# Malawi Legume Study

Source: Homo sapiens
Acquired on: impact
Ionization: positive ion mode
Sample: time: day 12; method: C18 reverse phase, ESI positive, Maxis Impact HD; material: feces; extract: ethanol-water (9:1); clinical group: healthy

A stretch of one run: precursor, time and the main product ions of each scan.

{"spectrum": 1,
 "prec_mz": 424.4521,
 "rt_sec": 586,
 "peaks": [[90.979, 30], [120.987, 6], [123.934, 7], [130.122, 7], [184.896, 6], [190.020, 6], [190.905, 7], [200.198, 17], [234.111, 6], [376.155, 9], [379.298, 7], [384.986, 8], [422.396, 7], [424.453, 100]]}

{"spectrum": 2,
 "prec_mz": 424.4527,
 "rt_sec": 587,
 "peaks": [[90.977, 29], [158.969, 5], [163.079, 5], [180.990, 4], [184.892, 4], [190.903, 9], [242.284, 5], [254.982, 4], [255.045, 4], [298.690, 4], [402.999, 5], [422.223, 4], [422.439, 5], [424.451, 100]]}

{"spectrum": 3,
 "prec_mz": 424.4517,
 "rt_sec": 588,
 "peaks": [[90.980, 13], [129.989, 6], [161.021, 7], [190.914, 8], [200.202, 22], [206.924, 8], [252.871, 7], [277.144, 7], [286.999, 7], [320.777, 8], [322.147, 6], [335.215, 7], [354.964, 6], [424.454, 100]]}

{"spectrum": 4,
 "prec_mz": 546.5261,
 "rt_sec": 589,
 "peaks": [[121.106, 26], [158.966, 21], [181.161, 19], [184.889, 19], [197.199, 18], [243.944, 19], [264.270, 74], [298.345, 77], [299.356, 34], [328.949, 22], [351.154, 17], [384.275, 21], [544.576, 19], [546.520, 100]]}

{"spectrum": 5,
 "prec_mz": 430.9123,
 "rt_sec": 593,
 "peaks": [[90.979, 16], [158.961, 27], [165.094, 5], [167.925, 6], [171.063, 6], [173.108, 7], [226.952, 100], [227.955, 6], [295.098, 7], [316.959, 6], [360.112, 5], [362.927, 5], [428.278, 8], [429.300, 14]]}

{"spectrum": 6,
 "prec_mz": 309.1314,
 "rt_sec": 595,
 "peaks": [[107.968, 8], [137.059, 9], [140.958, 7], [141.091, 9], [181.172, 9], [208.091, 7], [209.186, 7], [242.921, 7], [264.965, 14], [284.995, 7], [294.206, 8], [307.152, 19], [307.193, 7], [309.131, 100]]}

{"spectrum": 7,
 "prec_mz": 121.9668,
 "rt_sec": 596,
 "peaks": [[108.068, 5], [121.967, 100]]}

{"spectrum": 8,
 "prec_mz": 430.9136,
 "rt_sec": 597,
 "peaks": [[90.977, 38], [109.100, 4], [115.080, 6], [158.963, 22], [184.883, 9], [205.029, 4], [226.909, 9], [226.951, 100], [228.768, 5], [294.917, 9], [294.970, 6], [428.307, 8], [428.344, 5], [429.291, 19]]}

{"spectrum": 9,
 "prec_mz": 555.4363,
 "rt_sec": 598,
 "peaks": [[216.926, 14], [226.957, 19], [242.902, 18], [264.265, 15], [273.183, 39], [279.291, 13], [327.232, 23], [534.507, 12], [535.531, 13], [551.636, 13], [552.640, 71], [553.343, 27], [553.635, 12], [555.435, 100]]}

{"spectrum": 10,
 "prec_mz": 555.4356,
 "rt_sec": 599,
 "peaks": [[216.920, 5], [250.256, 6], [273.181, 6], [274.182, 9], [327.227, 30], [328.232, 9], [419.005, 5], [491.017, 3], [535.538, 4], [552.629, 11], [553.541, 4], [553.651, 4], [553.848, 7], [555.436, 100]]}

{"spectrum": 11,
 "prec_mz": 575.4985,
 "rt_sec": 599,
 "peaks": [[124.099, 6], [200.954, 13], [226.950, 5], [251.123, 5], [252.847, 9], [253.926, 5], [273.104, 7], [422.996, 5], [560.548, 7], [572.546, 5], [573.374, 10], [573.543, 8], [573.627, 8], [575.504, 100]]}

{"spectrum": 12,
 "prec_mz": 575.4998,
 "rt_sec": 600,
 "peaks": [[166.180, 15], [168.032, 8], [170.027, 15], [200.950, 16], [218.930, 10], [264.059, 10], [280.266, 10], [298.339, 9], [347.290, 9], [411.006, 9], [533.379, 11], [573.368, 19], [573.504, 15], [575.500, 100]]}

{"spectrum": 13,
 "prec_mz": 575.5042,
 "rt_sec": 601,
 "peaks": [[200.961, 7], [239.803, 6], [240.971, 5], [267.984, 5], [275.013, 6], [440.091, 5], [520.344, 5], [539.839, 5], [558.534, 5], [573.299, 6], [573.377, 7], [573.439, 5], [573.495, 8], [575.501, 100]]}

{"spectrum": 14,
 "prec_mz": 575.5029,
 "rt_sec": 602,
 "peaks": [[158.950, 3], [181.156, 3], [200.953, 6], [241.174, 3], [264.048, 3], [270.971, 4], [318.169, 3], [379.177, 3], [519.304, 4], [560.545, 3], [573.292, 5], [573.498, 5], [573.565, 3], [575.502, 100]]}

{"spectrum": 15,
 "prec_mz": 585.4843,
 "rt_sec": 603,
 "peaks": [[226.952, 4], [300.196, 5], [328.224, 8], [337.116, 4], [372.909, 4], [378.725, 5], [582.334, 5], [582.358, 7], [582.452, 19], [582.597, 4], [582.870, 8], [583.385, 7], [583.464, 5], [585.485, 100]]}

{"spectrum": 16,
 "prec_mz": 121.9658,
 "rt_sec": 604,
 "peaks": [[82.064, 14], [103.955, 5], [121.965, 100]]}

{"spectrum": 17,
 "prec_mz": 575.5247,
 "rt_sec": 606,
 "peaks": [[90.979, 100], [107.967, 54], [170.029, 58], [200.953, 77], [264.268, 81], [283.257, 52], [319.264, 94], [333.281, 75], [404.907, 52], [527.353, 60], [539.519, 56], [561.540, 52], [573.346, 100], [573.393, 60]]}

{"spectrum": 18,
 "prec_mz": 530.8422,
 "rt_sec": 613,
 "peaks": [[90.977, 14], [92.980, 3], [158.942, 3], [158.965, 22], [195.974, 4], [226.951, 100], [295.008, 3], [362.932, 5], [398.939, 4], [441.944, 4], [454.949, 4], [486.942, 5], [523.508, 3], [530.843, 9]]}

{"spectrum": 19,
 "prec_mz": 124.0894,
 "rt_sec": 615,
 "peaks": [[83.061, 1], [99.070, 1], [107.060, 1], [109.064, 1], [124.087, 100]]}

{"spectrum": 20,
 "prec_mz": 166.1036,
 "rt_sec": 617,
 "peaks": [[108.041, 6], [124.086, 100], [125.074, 17], [125.092, 16], [126.104, 8], [147.096, 4]]}

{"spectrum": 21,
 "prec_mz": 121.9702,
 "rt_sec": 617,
 "peaks": [[107.075, 100]]}

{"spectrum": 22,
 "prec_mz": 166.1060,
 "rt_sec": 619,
 "peaks": [[124.048, 7], [124.087, 100], [125.089, 19], [126.106, 5], [137.103, 6], [148.089, 9]]}

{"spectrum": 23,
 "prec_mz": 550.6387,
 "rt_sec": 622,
 "peaks": [[85.089, 20], [90.978, 33], [158.968, 25], [165.089, 19], [268.315, 31], [281.997, 18], [298.348, 100], [299.353, 57], [342.052, 20], [381.152, 17], [434.998, 18], [482.010, 24], [484.983, 25], [539.852, 18]]}

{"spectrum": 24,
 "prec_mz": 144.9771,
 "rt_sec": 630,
 "peaks": [[121.967, 100], [123.965, 8], [131.962, 10]]}
